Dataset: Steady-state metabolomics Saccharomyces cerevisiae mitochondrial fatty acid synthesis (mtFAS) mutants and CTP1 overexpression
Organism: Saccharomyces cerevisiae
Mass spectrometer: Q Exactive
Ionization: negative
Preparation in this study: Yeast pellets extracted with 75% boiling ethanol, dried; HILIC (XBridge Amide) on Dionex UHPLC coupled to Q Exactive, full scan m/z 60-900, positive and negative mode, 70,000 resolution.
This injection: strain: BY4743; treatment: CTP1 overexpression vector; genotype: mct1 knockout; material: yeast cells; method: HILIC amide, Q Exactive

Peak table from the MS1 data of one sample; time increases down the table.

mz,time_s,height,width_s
209.058,82,1.9e6,3
114.010,82,1.8e6,6
139.052,82,1.5e6,9
194.047,82,1.5e6,6
230.068,83,1.6e6,17
264.100,83,3.5e6,16
152.047,83,2.3e6,34
190.062,83,2.0e6,21
191.013,83,1.5e6,11
82.030,84,6.0e6,4
82.041,85,6.7e6,3
118.005,85,2.9e6,7
106.045,86,4.8e6,1
135.032,86,3.3e6,6
91.034,86,2.2e6,17
145.016,86,1.9e6,3
151.063,86,1.8e6,47
133.057,86,1.7e6,7
239.068,87,6.7e6,3
134.895,87,5.9e6,1
228.043,87,5.6e6,1
289.110,87,3.0e6,2
179.883,87,2.5e6,4
307.195,87,1.9e6,5
337.206,87,1.8e6,4
267.144,88,4.5e6,6
573.208,88,2.1e6,4
134.895,88,6.5e6,2
145.016,88,1.8e6,2
159.032,88,5.7e6,2
205.073,88,3.7e6,2
132.021,88,2.9e6,2
152.003,88,2.0e6,2
119.049,88,2.0e6,2
187.063,89,8.7e6,45
147.032,89,7.8e6,2
82.041,89,7.2e6,2
82.030,89,6.9e6,2
214.074,89,6.3e6,25
200.058,89,4.3e6,2
199.063,89,4.0e6,3
187.074,89,3.8e6,2
146.056,89,3.6e6,2
121.028,89,3.3e6,2
144.044,89,3.2e6,2
226.074,89,3.2e6,2
191.058,89,2.6e6,2
235.074,89,2.0e6,2
198.042,89,2.0e6,2
171.032,89,1.9e6,2
189.042,89,1.7e6,2
232.084,89,1.6e6,2
197.047,89,1.5e6,3
309.174,89,6.4e6,5
353.200,89,4.1e6,5
278.116,89,3.4e6,2
279.164,89,2.4e6,5
293.127,89,2.1e6,2
307.143,89,1.5e6,4
489.278,89,1.5e6,7
279.100,89,1.5e6,1
274.098,89,7.7e6,3
259.839,89,7.7e6,2
194.928,89,2.0e6,2
397.227,89,2.0e6,4
340.203,90,3.3e6,5
279.127,90,1.8e6,5
259.839,90,5.1e6,1
106.045,90,4.1e6,2
81.046,90,4.1e6,8
276.099,90,3.6e6,7
150.031,90,2.9e6,22
138.031,90,2.4e6,22
106.046,90,1.9e6,2
97.005,90,1.8e6,2
94.030,90,1.8e6,23
298.156,90,1.6e6,4
179.058,90,1.6e6,15
121.028,90,3.1e6,2
297.153,91,8.4e6,4
312.172,91,5.7e6,5
82.041,91,5.2e6,2
82.030,92,4.8e6,1
653.302,92,9.8e6,6
259.839,93,6.8e6,2
281.143,93,1.9e6,4
307.159,93,1.5e6,4
91.034,93,2.2e6,20
126.905,95,6.6e6,4
259.839,95,4.9e6,1
179.883,95,1.6e6,2
82.030,97,6.0e6,3
82.041,97,5.2e6,1
134.895,97,8.8e6,1
112.986,97,2.4e6,3
82.041,97,6.1e6,2
82.030,97,6.0e6,2
305.127,98,1.9e6,4
217.073,98,1.6e6,30
259.839,98,9.1e6,1
